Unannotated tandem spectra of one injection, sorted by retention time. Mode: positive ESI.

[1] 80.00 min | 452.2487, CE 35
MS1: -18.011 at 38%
[(195.1716,60)  (256.9192,87)  (262.2065,87)  (263.2076,61)  (268.1321,67)  (273.1746,70)  (282.2559,58)  (306.1431,94)  (347.0642,48)  (358.3102,52)  (362.6585,129)  (364.1071,88)  (372.4551,43)  (377.1844,60)  (384.9631,58)  (392.3593,48)  (406.4597,104)  (407.1743,111)  (416.4265,284)  (418.1445,75)  (433.3799,74)  (434.2860,999)]

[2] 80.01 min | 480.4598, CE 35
[(179.0871,113)  (229.0709,109)  (238.2932,73)  (293.3309,133)  (294.1382,60)  (295.0502,129)  (325.1120,68)  (330.9506,124)  (337.2721,73)  (353.0026,69)  (392.4566,76)  (393.3060,210)  (401.9823,61)  (420.4441,63)  (429.9726,115)  (431.4843,80)  (434.0226,96)  (439.0636,121)  (444.1528,85)  (445.2641,180)  (462.2068,764)  (463.2632,999)]

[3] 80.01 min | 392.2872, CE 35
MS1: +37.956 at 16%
[(149.0917,999)  (149.9959,529)  (166.9648,340)  (167.8952,81)  (204.2280,50)  (208.9364,47)  (224.9704,49)  (255.2274,60)  (270.8960,47)  (272.2295,46)  (279.1326,236)  (280.0670,357)  (282.8308,60)  (318.2015,84)  (334.3411,183)  (343.3630,221)  (348.8209,118)  (350.2460,56)  (351.2017,134)  (357.2012,67)  (375.3343,132)  (382.7864,194)]

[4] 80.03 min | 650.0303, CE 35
[(235.0295,221)  (269.1608,130)  (295.1946,160)  (351.1659,130)  (398.0139,137)  (421.2698,165)  (464.7310,260)  (477.1371,338)  (479.4946,264)  (485.0815,140)  (514.9832,158)  (519.3616,187)  (547.3141,150)  (552.4936,174)  (561.3522,446)  (588.5831,229)  (589.7418,296)  (591.8912,363)  (603.8436,146)  (614.4969,224)  (631.4868,999)  (632.4844,132)]

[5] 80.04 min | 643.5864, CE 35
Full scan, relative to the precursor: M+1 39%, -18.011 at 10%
[(193.1620,383)  (237.1455,365)  (337.4072,986)  (409.2591,565)  (421.3665,338)  (437.1517,552)  (439.5055,477)  (453.3203,469)  (497.3950,311)  (523.1934,334)  (555.3416,832)  (569.0965,315)  (583.4626,876)  (585.4316,375)  (589.3261,334)  (590.1537,423)  (595.1681,395)  (600.4303,302)  (608.9672,622)  (615.4250,586)  (620.6059,645)  (625.3663,999)]

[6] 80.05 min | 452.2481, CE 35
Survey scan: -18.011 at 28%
[(141.0067,161)  (249.0260,112)  (251.0243,142)  (277.2538,169)  (290.0711,199)  (297.1688,120)  (323.9709,138)  (346.4159,172)  (363.9917,117)  (375.4034,288)  (378.1557,179)  (380.2888,203)  (390.4749,157)  (392.2588,388)  (406.3393,242)  (411.1264,521)  (416.1130,368)  (417.2751,111)  (429.8281,229)  (433.4839,247)  (434.3806,999)  (435.4686,352)]

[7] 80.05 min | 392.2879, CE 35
[(148.9348,999)  (150.0050,504)  (166.9816,150)  (167.9992,110)  (193.1549,152)  (275.1822,94)  (279.1395,268)  (280.0385,159)  (304.2079,81)  (305.3668,106)  (320.8657,97)  (330.1345,86)  (335.1351,74)  (338.7265,107)  (343.0609,413)  (356.9266,93)  (361.3027,89)  (362.0637,73)  (362.8313,87)  (364.1953,79)  (371.3184,78)  (375.2505,225)]

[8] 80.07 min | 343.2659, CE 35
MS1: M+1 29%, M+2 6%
[(307.2374,24)  (325.2585,999)]

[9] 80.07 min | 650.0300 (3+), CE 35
[(255.1520,283)  (337.4095,184)  (349.3790,192)  (395.4331,189)  (397.2747,212)  (459.1093,270)  (461.3770,238)  (463.4056,259)  (477.0946,175)  (491.2549,257)  (505.1874,201)  (519.3533,330)  (531.4113,220)  (545.5822,353)  (562.8210,196)  (587.7484,221)  (589.0348,352)  (591.3922,567)  (603.9932,298)  (615.5174,176)  (631.4820,999)  (632.3259,395)]

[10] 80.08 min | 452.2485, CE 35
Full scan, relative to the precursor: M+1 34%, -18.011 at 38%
[(168.9017,82)  (195.0736,149)  (196.0864,75)  (197.8176,75)  (281.1290,59)  (297.1588,49)  (324.3381,119)  (334.1719,78)  (335.3147,86)  (338.1209,71)  (380.3640,148)  (388.3862,82)  (392.3864,129)  (394.2324,79)  (395.3065,59)  (396.0599,49)  (406.2085,81)  (407.4021,60)  (416.2850,71)  (417.3130,93)  (434.2839,999)  (435.3643,141)]

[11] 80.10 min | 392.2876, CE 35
[(123.0371,62)  (149.0280,999)  (149.9748,589)  (166.9528,254)  (168.0301,239)  (219.1262,56)  (227.1703,57)  (244.7973,70)  (278.7731,285)  (279.8809,231)  (299.0008,109)  (300.3741,58)  (308.8712,65)  (315.8296,66)  (318.1494,65)  (331.2965,84)  (341.1002,134)  (343.0314,141)  (357.3690,98)  (361.0475,117)  (374.2888,532)  (375.1170,395)]

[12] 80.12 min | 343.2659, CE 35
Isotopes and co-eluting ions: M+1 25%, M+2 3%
[(307.3181,29)  (325.2236,999)]

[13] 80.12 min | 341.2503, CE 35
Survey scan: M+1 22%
[(121.0212,22)  (135.0288,43)  (160.9650,23)  (305.3384,35)  (323.2612,999)]

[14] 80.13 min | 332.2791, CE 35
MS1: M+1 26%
[(96.9478,50)  (135.0465,58)  (164.0812,54)  (169.0984,79)  (186.0830,74)  (190.8937,691)  (236.7778,38)  (239.2148,45)  (253.9157,72)  (255.1095,110)  (256.0398,52)  (264.2213,38)  (275.0255,37)  (279.0818,92)  (283.1171,84)  (288.2468,38)  (290.0868,44)  (291.1443,37)  (297.0098,952)  (297.6940,79)  (314.0765,606)  (315.0245,999)]

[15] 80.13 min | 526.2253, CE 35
[(224.1436,192)  (293.3598,154)  (298.3719,174)  (338.2624,219)  (340.4129,182)  (350.4236,197)  (363.8350,156)  (394.3403,158)  (424.3336,205)  (432.9823,212)  (437.3658,268)  (462.4578,159)  (463.7975,294)  (465.4608,230)  (466.5693,360)  (467.2791,370)  (477.4676,325)  (494.2324,332)  (505.5573,179)  (507.3989,419)  (508.2764,500)  (509.2495,999)]

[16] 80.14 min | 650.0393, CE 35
[(331.0861,124)  (353.1909,125)  (419.1577,191)  (445.3237,328)  (453.3622,187)  (455.8294,186)  (462.1893,134)  (478.1949,368)  (487.3298,214)  (489.2233,172)  (502.4473,130)  (506.9501,209)  (517.4562,156)  (557.6568,120)  (561.4326,115)  (575.6169,172)  (589.2082,229)  (591.4612,242)  (592.3470,310)  (603.6135,117)  (631.5159,999)  (632.8284,125)]

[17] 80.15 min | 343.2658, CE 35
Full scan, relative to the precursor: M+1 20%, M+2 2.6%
[(307.2501,33)  (324.3087,45)  (325.2389,999)]

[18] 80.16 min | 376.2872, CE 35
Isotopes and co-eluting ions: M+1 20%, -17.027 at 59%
[(132.9937,123)  (151.1512,782)  (177.1194,77)  (219.1187,77)  (244.9594,195)  (251.0134,78)  (299.1693,168)  (313.1353,125)  (314.0414,148)  (318.3739,92)  (319.3496,67)  (320.2696,70)  (327.0217,238)  (332.0033,163)  (333.3243,112)  (337.3000,88)  (341.2269,871)  (349.3847,99)  (352.4310,312)  (356.2407,88)  (358.1919,511)  (359.0507,999)]

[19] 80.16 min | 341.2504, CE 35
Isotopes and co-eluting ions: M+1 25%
[(121.0356,36)  (135.0452,28)  (217.2509,21)  (305.3457,33)  (323.2763,999)]

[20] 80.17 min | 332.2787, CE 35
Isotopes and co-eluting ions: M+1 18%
[(112.9661,72)  (121.0026,39)  (135.1780,96)  (169.0652,56)  (175.1154,62)  (181.0461,39)  (187.1414,44)  (191.0717,778)  (218.9851,47)  (227.0157,121)  (243.1337,90)  (254.9450,107)  (256.1828,40)  (264.9669,51)  (275.3074,113)  (283.2843,110)  (286.0869,39)  (295.8300,62)  (297.2122,971)  (300.9812,154)  (314.1801,768)  (314.9866,999)]

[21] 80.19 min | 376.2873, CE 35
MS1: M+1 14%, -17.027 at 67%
[(125.0373,55)  (127.0025,62)  (135.0255,86)  (143.1384,77)  (150.9778,728)  (171.0306,53)  (212.2010,57)  (238.9430,221)  (245.1886,117)  (247.8440,57)  (255.0891,170)  (287.9727,87)  (294.8434,56)  (315.6845,75)  (319.9371,71)  (326.3477,96)  (329.9504,150)  (331.2444,226)  (333.9164,119)  (341.4023,814)  (358.1259,999)  (359.1137,755)]

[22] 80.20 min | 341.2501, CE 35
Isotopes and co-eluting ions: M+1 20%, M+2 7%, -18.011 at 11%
[(121.0793,32)  (135.0608,39)  (147.0652,22)  (149.1189,21)  (247.3007,60)  (323.2455,999)]

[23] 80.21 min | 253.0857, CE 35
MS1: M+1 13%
[(108.9499,38)  (111.0009,72)  (121.0933,55)  (123.0678,31)  (129.0493,176)  (141.0894,75)  (147.0940,43)  (150.9540,999)  (155.1991,78)  (175.0942,39)  (177.1338,63)  (185.1073,76)  (194.9711,120)  (197.0807,377)  (208.9188,41)  (211.0326,156)  (217.2110,175)  (224.2248,42)  (225.1828,149)  (232.0626,61)  (235.1380,211)  (238.1613,104)]

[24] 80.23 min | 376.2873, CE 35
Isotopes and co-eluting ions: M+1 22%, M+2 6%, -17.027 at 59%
[(117.9679,57)  (150.9659,634)  (159.0650,102)  (174.9259,53)  (186.0570,67)  (193.2175,89)  (211.2023,67)  (218.0596,90)  (248.2879,70)  (271.1263,63)  (280.1024,69)  (281.0836,126)  (290.2646,72)  (301.2692,174)  (309.3295,132)  (315.3758,195)  (327.3364,99)  (341.0904,999)  (344.0635,102)  (345.1399,384)  (358.0506,649)  (359.0841,584)]

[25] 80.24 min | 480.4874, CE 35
[(216.8808,125)  (281.1984,180)  (296.0678,157)  (323.0032,180)  (328.1154,179)  (352.2527,250)  (393.2412,269)  (400.1777,176)  (403.1601,134)  (407.1882,174)  (417.1492,352)  (418.4477,111)  (420.2292,225)  (423.4948,442)  (431.1098,248)  (434.2638,240)  (442.2562,109)  (444.4543,185)  (445.2114,266)  (450.3957,166)  (462.0508,999)  (463.1674,852)]

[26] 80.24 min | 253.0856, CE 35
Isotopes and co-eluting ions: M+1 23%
[(94.8930,71)  (123.1017,67)  (128.9153,176)  (134.8623,77)  (140.9890,72)  (150.9508,999)  (159.0824,60)  (164.8950,64)  (178.9564,61)  (185.0763,58)  (189.1359,109)  (191.0599,99)  (193.0687,117)  (195.1095,197)  (197.0855,516)  (210.9866,80)  (217.2011,212)  (225.0911,308)  (234.9958,375)  (236.0944,75)  (238.0671,179)  (253.0859,681)]

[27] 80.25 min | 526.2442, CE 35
[(177.2116,697)  (183.0578,294)  (294.2137,364)  (297.3350,246)  (313.2012,256)  (352.9604,299)  (368.2888,246)  (394.2269,283)  (396.2871,446)  (408.0635,251)  (424.3350,237)  (435.2760,434)  (443.2380,452)  (451.3918,493)  (463.1311,290)  (465.1757,320)  (475.8560,558)  (477.3692,347)  (496.6756,333)  (507.7515,500)  (508.4752,999)  (509.4716,255)]

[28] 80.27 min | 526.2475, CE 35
[(161.0854,187)  (191.0246,136)  (195.9531,192)  (240.9717,152)  (251.1361,126)  (310.2753,138)  (333.3701,169)  (355.6741,173)  (410.2164,164)  (423.2862,189)  (442.1813,132)  (451.2819,313)  (452.4969,241)  (453.4194,105)  (459.3113,327)  (461.0710,128)  (466.3108,414)  (477.1653,258)  (507.9178,999)  (509.3007,463)  (510.1028,112)  (517.1308,113)]

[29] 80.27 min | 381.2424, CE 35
[(170.9968,39)  (208.9637,44)  (223.0338,27)  (293.1577,50)  (297.2319,25)  (321.3245,27)  (323.1548,63)  (335.2470,30)  (363.2935,999)]

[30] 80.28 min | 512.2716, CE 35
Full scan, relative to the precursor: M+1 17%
[(175.1478,196)  (181.0152,218)  (211.1311,203)  (311.1725,235)  (351.0332,284)  (376.0589,356)  (382.3218,539)  (390.4767,281)  (397.3240,262)  (408.3158,297)  (410.5035,330)  (422.3562,183)  (423.4301,309)  (433.8221,255)  (452.2225,164)  (453.8344,234)  (466.3862,306)  (476.3126,620)  (477.1261,999)  (480.1390,347)  (494.2865,949)  (495.2395,523)]

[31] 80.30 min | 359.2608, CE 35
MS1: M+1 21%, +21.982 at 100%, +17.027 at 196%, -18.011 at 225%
[(121.0472,32)  (157.0153,25)  (159.1199,23)  (169.1360,23)  (255.2987,45)  (257.1308,25)  (265.2795,52)  (271.2401,42)  (275.1425,60)  (280.9123,25)  (341.3665,999)]

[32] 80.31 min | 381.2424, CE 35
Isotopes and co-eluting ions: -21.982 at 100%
[(171.1090,26)  (209.0857,22)  (251.0451,38)  (275.1091,28)  (279.2166,29)  (293.1580,96)  (321.2686,66)  (323.3423,46)  (363.2682,999)  (364.1950,20)]

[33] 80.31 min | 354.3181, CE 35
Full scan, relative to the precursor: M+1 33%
[(111.0370,21)  (295.2479,77)  (308.2470,26)  (313.2143,999)  (331.1771,460)  (336.3140,705)  (337.3184,24)]

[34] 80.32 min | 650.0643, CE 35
[(255.1321,153)  (359.3945,288)  (375.1010,233)  (377.2236,156)  (379.0752,231)  (389.0516,175)  (407.3512,172)  (458.1326,207)  (477.3885,175)  (494.6528,148)  (505.3162,241)  (517.1474,230)  (549.5309,504)  (575.5040,248)  (589.4083,546)  (590.2666,324)  (591.3564,218)  (606.6218,429)  (613.6031,271)  (616.0077,175)  (631.4774,999)  (632.5138,197)]

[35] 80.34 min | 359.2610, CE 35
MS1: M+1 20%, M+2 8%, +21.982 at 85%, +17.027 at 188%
[(149.1144,36)  (151.0420,41)  (196.9967,27)  (251.0500,54)  (262.2504,27)  (271.0249,34)  (285.0869,23)  (305.2867,27)  (323.2617,65)  (327.0185,29)  (341.1802,999)  (342.2627,63)]

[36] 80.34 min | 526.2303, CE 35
[(183.9736,161)  (267.0562,147)  (280.0936,187)  (292.2966,192)  (293.0594,242)  (311.2177,213)  (317.2758,144)  (327.7648,149)  (336.2281,142)  (367.2391,181)  (393.3896,258)  (410.1936,321)  (423.2030,360)  (437.5201,186)  (448.2961,435)  (467.4158,210)  (476.4257,163)  (489.9933,400)  (491.0023,445)  (507.1364,254)  (508.4418,999)  (509.2744,741)]

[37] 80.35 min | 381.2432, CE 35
[(170.9299,31)  (293.3405,44)  (321.1998,49)  (323.3246,49)  (337.2881,23)  (363.1921,999)  (364.2338,22)]

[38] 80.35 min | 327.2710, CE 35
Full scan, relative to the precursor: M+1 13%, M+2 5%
[(96.9265,28)  (123.0368,80)  (130.9456,30)  (137.0422,27)  (137.9887,28)  (147.0845,27)  (174.8530,79)  (176.8707,32)  (183.1009,54)  (213.1172,28)  (251.0352,264)  (252.9809,554)  (255.1548,110)  (267.0821,33)  (271.3176,35)  (283.3074,52)  (287.8756,69)  (293.3262,56)  (297.1570,60)  (298.3080,43)  (311.2034,999)  (312.0969,60)]

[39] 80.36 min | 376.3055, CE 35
[(151.0080,279)  (157.0847,85)  (169.0294,99)  (188.8346,89)  (209.2529,47)  (229.7440,53)  (240.9763,48)  (257.9030,140)  (273.7173,71)  (289.0449,63)  (290.7019,112)  (296.7862,83)  (301.1503,53)  (306.7844,80)  (313.0392,124)  (324.7377,73)  (333.0110,86)  (340.9929,825)  (345.0941,48)  (348.1130,52)  (358.1720,999)  (359.0525,360)]

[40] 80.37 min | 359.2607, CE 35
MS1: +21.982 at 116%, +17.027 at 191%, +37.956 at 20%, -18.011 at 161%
[(172.9302,26)  (251.3111,91)  (258.8682,23)  (265.1593,34)  (297.0974,25)  (305.1079,23)  (315.2895,32)  (323.2511,51)  (341.1968,999)  (342.2843,33)]

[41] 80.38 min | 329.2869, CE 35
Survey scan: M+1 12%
[(111.1206,33)  (136.8903,38)  (143.1160,25)  (164.9372,29)  (174.8311,80)  (176.9402,48)  (181.0291,52)  (183.1521,39)  (187.0841,55)  (197.1238,82)  (199.1925,56)  (212.9914,26)  (241.1738,53)  (250.9693,230)  (252.9226,418)  (255.0818,162)  (290.8419,40)  (293.2928,137)  (297.6859,42)  (301.2223,49)  (311.1985,999)  (312.2057,61)]

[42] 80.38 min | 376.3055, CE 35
[(108.9718,82)  (133.0719,190)  (151.1348,807)  (191.1396,160)  (208.9229,112)  (217.0284,132)  (253.0009,66)  (255.3059,67)  (262.2814,85)  (271.9850,87)  (301.1949,144)  (309.1804,210)  (315.1731,181)  (319.0262,78)  (320.2567,83)  (327.3581,147)  (330.2208,79)  (341.0564,767)  (344.9128,130)  (358.4360,999)  (359.2834,679)  (367.8671,120)]

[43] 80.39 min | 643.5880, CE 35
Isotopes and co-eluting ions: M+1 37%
[(220.9001,246)  (237.2541,438)  (263.1078,212)  (276.2075,223)  (281.3183,239)  (295.2179,499)  (313.2967,215)  (337.1916,216)  (363.1965,197)  (401.4128,582)  (403.0596,364)  (439.7208,550)  (451.4525,337)  (455.2826,508)  (461.5518,347)  (516.8809,312)  (529.5994,296)  (576.3370,256)  (585.4174,250)  (597.4910,999)  (600.1320,212)  (625.5342,570)]

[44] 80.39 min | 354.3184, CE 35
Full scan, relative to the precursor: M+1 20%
[(109.0997,23)  (129.0634,25)  (250.9766,36)  (294.9031,67)  (313.2729,999)  (318.3039,33)  (326.3640,26)  (331.0917,548)  (336.3122,906)  (337.2764,33)]

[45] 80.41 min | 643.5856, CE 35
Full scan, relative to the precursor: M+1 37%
[(223.1168,402)  (264.9168,248)  (283.0637,272)  (323.2453,398)  (350.9659,297)  (361.4307,326)  (395.0375,289)  (410.9800,684)  (449.5317,575)  (465.5082,383)  (499.1909,888)  (504.5517,512)  (530.9957,249)  (550.1037,630)  (564.8338,265)  (580.6598,286)  (594.0302,348)  (599.6625,304)  (607.4637,999)  (615.2348,266)  (625.3069,824)  (626.5807,429)]

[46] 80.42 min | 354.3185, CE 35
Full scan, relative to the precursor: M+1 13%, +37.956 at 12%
[(295.1611,66)  (313.2723,999)  (326.1912,53)  (331.1516,403)  (336.2940,666)  (337.2619,35)]

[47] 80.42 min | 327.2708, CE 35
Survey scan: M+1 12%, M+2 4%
[(123.0634,42)  (124.9813,39)  (174.8638,80)  (177.0117,85)  (183.1414,91)  (196.9922,38)  (199.0216,38)  (213.0981,41)  (214.8817,38)  (229.0134,38)  (249.2223,63)  (251.0408,256)  (252.2729,75)  (252.9396,461)  (255.2037,128)  (269.1646,46)  (282.3027,47)  (283.2706,51)  (287.7913,36)  (297.2595,63)  (301.2686,36)  (311.2271,999)]

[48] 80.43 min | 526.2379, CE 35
[(199.0395,298)  (278.1115,340)  (282.2947,202)  (293.2819,197)  (294.6895,289)  (337.1844,535)  (350.9380,299)  (369.3542,254)  (393.2234,307)  (396.2658,492)  (437.4418,251)  (466.3311,259)  (468.3565,268)  (479.4910,242)  (480.4399,435)  (490.5858,659)  (491.2366,211)  (495.0186,222)  (507.1574,693)  (508.4873,966)  (509.2764,999)  (517.9615,388)]

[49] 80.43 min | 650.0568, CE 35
[(319.2586,174)  (378.0471,192)  (421.3247,244)  (423.0703,280)  (427.2459,138)  (459.5047,141)  (491.4878,237)  (505.3149,168)  (519.4188,215)  (549.2183,139)  (561.7521,257)  (575.2250,163)  (589.4078,302)  (591.2845,292)  (593.4194,135)  (596.9333,489)  (603.4817,565)  (614.0170,195)  (617.5908,159)  (618.2696,148)  (631.5275,999)  (632.4088,261)]

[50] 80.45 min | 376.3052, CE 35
[(123.0199,81)  (151.0487,661)  (155.0942,63)  (178.1854,63)  (190.8292,62)  (209.8537,121)  (211.0685,147)  (226.1431,81)  (244.1544,84)  (255.2276,193)  (270.0372,86)  (276.2354,75)  (312.9468,105)  (316.1893,91)  (325.0924,71)  (340.4227,162)  (341.2085,263)  (357.2515,68)  (358.3259,999)  (359.2880,526)  (360.1978,63)  (366.9911,103)]

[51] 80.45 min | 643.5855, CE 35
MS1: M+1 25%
[(211.1330,371)  (221.2192,265)  (261.0636,268)  (265.1769,482)  (283.3506,380)  (307.3107,539)  (337.1760,448)  (355.1095,295)  (369.2342,591)  (377.1847,434)  (398.9473,351)  (423.5115,415)  (437.2309,443)  (439.2781,265)  (453.3547,933)  (579.8559,514)  (583.1686,454)  (594.3217,437)  (597.2544,268)  (598.9186,341)  (608.1329,570)  (625.1022,999)]

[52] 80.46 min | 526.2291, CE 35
[(180.0305,115)  (209.0026,159)  (237.2564,123)  (283.3483,127)  (295.2784,95)  (311.1316,108)  (327.3196,344)  (337.1322,95)  (354.0110,104)  (367.1193,86)  (370.2514,110)  (396.1544,115)  (451.9436,108)  (459.1155,104)  (466.3690,241)  (467.4501,89)  (469.1218,189)  (480.4699,447)  (490.7936,187)  (507.2738,592)  (508.3187,999)  (509.4577,349)]

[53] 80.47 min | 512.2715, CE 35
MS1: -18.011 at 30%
[(218.9410,119)  (281.2964,100)  (290.9875,206)  (292.2094,96)  (306.9945,104)  (313.1476,131)  (321.3225,100)  (323.2482,141)  (391.9911,148)  (410.3125,100)  (424.4350,110)  (445.2742,161)  (448.1175,121)  (449.1061,209)  (452.3148,385)  (463.4821,104)  (467.6943,225)  (475.8796,110)  (477.0916,114)  (494.1942,999)  (495.2232,125)  (502.8993,164)]

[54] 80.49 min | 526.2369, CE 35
[(251.2206,251)  (266.1129,241)  (267.0719,560)  (298.1197,235)  (321.3704,371)  (322.3696,366)  (378.0731,421)  (382.2314,278)  (384.3572,250)  (396.2070,658)  (438.3329,424)  (459.3000,312)  (462.9833,637)  (465.2298,325)  (466.3719,374)  (477.1216,315)  (479.5657,289)  (487.4796,308)  (490.4896,388)  (495.3525,293)  (508.3077,999)  (509.3254,539)]

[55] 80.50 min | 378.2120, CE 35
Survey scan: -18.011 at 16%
[(140.1716,51)  (145.1871,65)  (163.1464,48)  (193.0238,44)  (195.2410,44)  (249.8743,61)  (256.2508,64)  (283.8775,85)  (287.1200,59)  (288.1252,66)  (291.3076,98)  (295.1959,78)  (301.2098,54)  (319.2222,62)  (320.3487,117)  (329.0017,69)  (330.7272,97)  (331.8550,44)  (342.0585,68)  (360.1091,999)  (361.1515,333)  (376.4309,125)]

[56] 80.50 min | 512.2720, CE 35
[(179.1606,140)  (221.1709,140)  (290.0919,243)  (291.1080,249)  (310.2706,188)  (410.2632,215)  (412.4230,168)  (416.2381,158)  (417.3406,159)  (420.3201,229)  (448.8657,214)  (452.1625,384)  (459.2024,154)  (463.0414,467)  (466.7073,218)  (468.3003,251)  (470.7448,129)  (476.9752,246)  (481.2430,165)  (484.9926,255)  (494.2474,999)  (495.4642,439)]

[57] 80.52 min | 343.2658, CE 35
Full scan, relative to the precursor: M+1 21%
[(307.1980,40)  (325.1850,999)]

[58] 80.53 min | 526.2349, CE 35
[(193.2107,187)  (265.0544,127)  (297.2488,168)  (300.2302,128)  (339.0867,149)  (378.2490,118)  (382.3119,393)  (395.3407,178)  (396.4305,156)  (407.3360,153)  (409.1276,101)  (445.1169,214)  (451.9886,111)  (462.9469,118)  (477.2346,210)  (480.3453,175)  (489.9868,268)  (490.6725,99)  (496.5010,90)  (507.4934,579)  (508.4935,999)  (509.4413,125)]

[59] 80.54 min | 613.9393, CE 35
[(195.2114,231)  (281.2292,220)  (293.2202,209)  (351.2910,249)  (353.3746,442)  (369.4134,315)  (389.1627,251)  (393.4307,266)  (399.2865,232)  (409.3163,373)  (426.9202,201)  (441.2136,588)  (453.0497,210)  (481.2207,237)  (483.9990,307)  (525.5125,637)  (530.3986,201)  (552.6296,596)  (553.4617,502)  (595.3934,837)  (596.3916,999)  (597.2333,393)]

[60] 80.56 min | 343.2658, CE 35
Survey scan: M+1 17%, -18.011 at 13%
[(307.2512,43)  (325.1727,999)]

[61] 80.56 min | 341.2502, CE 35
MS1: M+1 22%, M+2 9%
[(121.0262,29)  (135.1057,32)  (147.0531,23)  (245.2118,21)  (247.2850,54)  (305.2428,32)  (323.2180,999)]

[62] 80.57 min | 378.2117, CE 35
[(109.0040,57)  (112.0268,63)  (114.9329,73)  (122.8889,160)  (140.8990,143)  (145.0826,70)  (156.9773,83)  (195.0178,62)  (212.1232,65)  (232.2389,81)  (260.2340,66)  (279.2986,83)  (284.2890,114)  (289.1847,124)  (313.0337,65)  (319.2821,240)  (332.3713,211)  (347.4217,77)  (351.1300,177)  (360.2436,583)  (361.1084,999)  (368.8338,74)]

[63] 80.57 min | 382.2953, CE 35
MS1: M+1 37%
[(311.2353,46)  (328.2720,125)  (329.3115,158)  (341.1321,23)  (346.2939,426)  (347.3323,200)  (364.2572,999)  (365.3030,630)]

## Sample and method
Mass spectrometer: LTQ-FT (Thermo Fisher Scientific)
Sample: blank or medium control
Title: LC-MS analysis of parsley
Accession: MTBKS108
